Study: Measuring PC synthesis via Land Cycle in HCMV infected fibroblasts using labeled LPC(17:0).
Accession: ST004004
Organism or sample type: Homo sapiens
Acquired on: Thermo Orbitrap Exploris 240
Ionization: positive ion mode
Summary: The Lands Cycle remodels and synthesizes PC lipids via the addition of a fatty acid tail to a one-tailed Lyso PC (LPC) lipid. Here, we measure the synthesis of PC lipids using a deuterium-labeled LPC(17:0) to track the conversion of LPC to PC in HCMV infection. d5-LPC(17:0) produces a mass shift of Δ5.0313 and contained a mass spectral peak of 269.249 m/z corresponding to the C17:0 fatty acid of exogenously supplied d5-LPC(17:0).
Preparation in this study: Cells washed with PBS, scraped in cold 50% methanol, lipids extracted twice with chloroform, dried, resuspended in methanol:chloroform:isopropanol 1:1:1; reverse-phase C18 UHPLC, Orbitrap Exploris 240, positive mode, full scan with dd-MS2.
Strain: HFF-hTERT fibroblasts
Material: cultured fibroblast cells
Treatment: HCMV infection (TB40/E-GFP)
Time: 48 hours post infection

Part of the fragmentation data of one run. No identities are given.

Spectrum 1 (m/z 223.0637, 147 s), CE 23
Product m/z:
223.064,125.228,93.860,194.852,63.831,102.476,79.321
abundance:
100,15,14,13,12,12,11

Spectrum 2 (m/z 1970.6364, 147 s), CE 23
Product m/z:
744.505,205.445,235.451,911.347,481.438,378.997,700.061,168.382
abundance:
100,95,89,87,86,84,82,82

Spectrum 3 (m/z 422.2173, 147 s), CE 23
Product m/z:
168.044,340.336,260.152,332.845,197.763
abundance:
100,93,93,91,87

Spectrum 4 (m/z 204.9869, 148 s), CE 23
Product m/z:
204.987,88.978,56.977,56.057
abundance:
100,19,8,8

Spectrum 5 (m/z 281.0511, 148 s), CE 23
Product m/z:
281.053,200.228,261.233,52.081,78.022
abundance:
100,64,60,58,56

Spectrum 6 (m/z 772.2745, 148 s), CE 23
Product m/z:
92.490,599.091,668.260,252.305,92.549,101.168
abundance:
100,94,86,85,83,76

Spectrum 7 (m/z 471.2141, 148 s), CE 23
Product m/z:
471.214,451.074,171.862,68.055,71.088
abundance:
100,28,26,24,23

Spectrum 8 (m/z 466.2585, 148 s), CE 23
Product m/z:
159.033,310.741,438.499,208.951,288.330
abundance:
100,95,95,94,91

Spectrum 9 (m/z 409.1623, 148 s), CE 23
Product m/z:
409.162,114.895,225.961,102.868,197.158
abundance:
100,23,19,19,16

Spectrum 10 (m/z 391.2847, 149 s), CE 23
Product m/z:
143.936,203.070,196.053,80.890,182.232,157.104,127.906,163.019,70.897,333.952
abundance:
100,92,92,91,91,87,87,85,83,81

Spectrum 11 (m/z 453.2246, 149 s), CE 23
Product m/z:
453.224,280.164,165.986,132.991,86.119
abundance:
100,43,38,37,32

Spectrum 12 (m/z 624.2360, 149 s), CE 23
Product m/z:
216.806,218.788,327.307,569.845,462.875
abundance:
100,92,89,86,85

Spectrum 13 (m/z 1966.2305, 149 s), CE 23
Product m/z:
624.708,208.064,1135.166,1363.979,158.548,1479.742,750.460,285.167,219.348,219.988
abundance:
100,95,95,91,90,89,89,88,77,69

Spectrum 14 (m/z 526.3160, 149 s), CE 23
Product m/z:
133.086,94.122,424.273,55.933,265.752,495.969,298.874,244.269,103.010
abundance:
100,88,88,88,81,81,80,80,79

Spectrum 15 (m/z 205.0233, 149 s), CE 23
Product m/z:
205.023,202.066,88.978,111.962,51.002,53.900,141.101,177.046,87.068,72.075
abundance:
100,17,16,9,9,9,8,8,8,7

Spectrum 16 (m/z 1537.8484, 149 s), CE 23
Product m/z:
1149.685,1470.525,176.663,196.166,182.028,715.868,218.143,167.092,182.384,162.065
abundance:
100,94,91,88,85,83,81,81,81,79

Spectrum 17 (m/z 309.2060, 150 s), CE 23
Product m/z:
299.953,94.092,161.819,263.030
abundance:
100,95,89,87

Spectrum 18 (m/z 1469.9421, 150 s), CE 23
Product m/z:
657.535,351.869,1327.999,867.672,341.849,344.986,336.261
abundance:
100,98,94,92,89,87,83

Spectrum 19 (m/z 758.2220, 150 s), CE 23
Product m/z:
299.062,429.089,503.108,355.070,415.036,281.050,359.029,239.095,225.043,221.084,341.020,758.223,295.104,430.090,149.045,600.832,126.160,533.947,356.726,291.698,203.022,180.125
abundance:
100,64,57,43,42,37,33,22,14,11,8,8,6,6,5,5,5,5,5,5,5,4

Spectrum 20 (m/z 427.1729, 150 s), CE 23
Product m/z:
427.173,56.080,230.859,50.078
abundance:
100,25,24,21

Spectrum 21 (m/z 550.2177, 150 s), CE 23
Product m/z:
100.732,84.600,88.263,221.639,66.322,105.623,124.483,70.626,65.654,182.718,116.142,142.843,116.539
abundance:
100,96,92,91,90,90,89,87,84,84,82,80,79

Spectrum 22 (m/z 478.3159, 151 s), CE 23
Product m/z:
92.876,287.230,341.690,177.795,226.760
abundance:
100,100,97,96,93

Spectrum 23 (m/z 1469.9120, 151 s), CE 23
Product m/z:
695.740,858.921,906.666,570.370
abundance:
100,95,76,75

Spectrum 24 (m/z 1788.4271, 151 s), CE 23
Product m/z:
422.695,400.539,699.912,1146.823,1776.281,372.487,189.167,176.293,479.192
abundance:
100,99,99,97,96,93,85,83,79

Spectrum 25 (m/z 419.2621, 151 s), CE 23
Product m/z:
88.978,266.858,112.902,69.925,214.177,204.871,127.055,333.012
abundance:
100,83,80,78,77,77,73,65

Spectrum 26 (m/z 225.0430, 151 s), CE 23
Product m/z:
225.043,82.091,154.932,59.910,172.104
abundance:
100,32,26,26,24

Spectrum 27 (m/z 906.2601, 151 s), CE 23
Product m/z:
355.071,429.089,584.208,202.136,145.809,255.032
abundance:
100,95,40,39,38,38

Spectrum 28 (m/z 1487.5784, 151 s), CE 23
Product m/z:
1149.298,1190.087,1228.940,172.124
abundance:
100,92,90,80

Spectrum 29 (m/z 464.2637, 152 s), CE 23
Product m/z:
307.849,52.922,76.879,399.342,142.834,183.925,394.106,109.021,356.249
abundance:
100,98,92,91,88,87,86,85,84

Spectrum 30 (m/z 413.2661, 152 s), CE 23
Product m/z:
413.267,361.910,91.891,83.974,354.208
abundance:
100,27,21,20,20
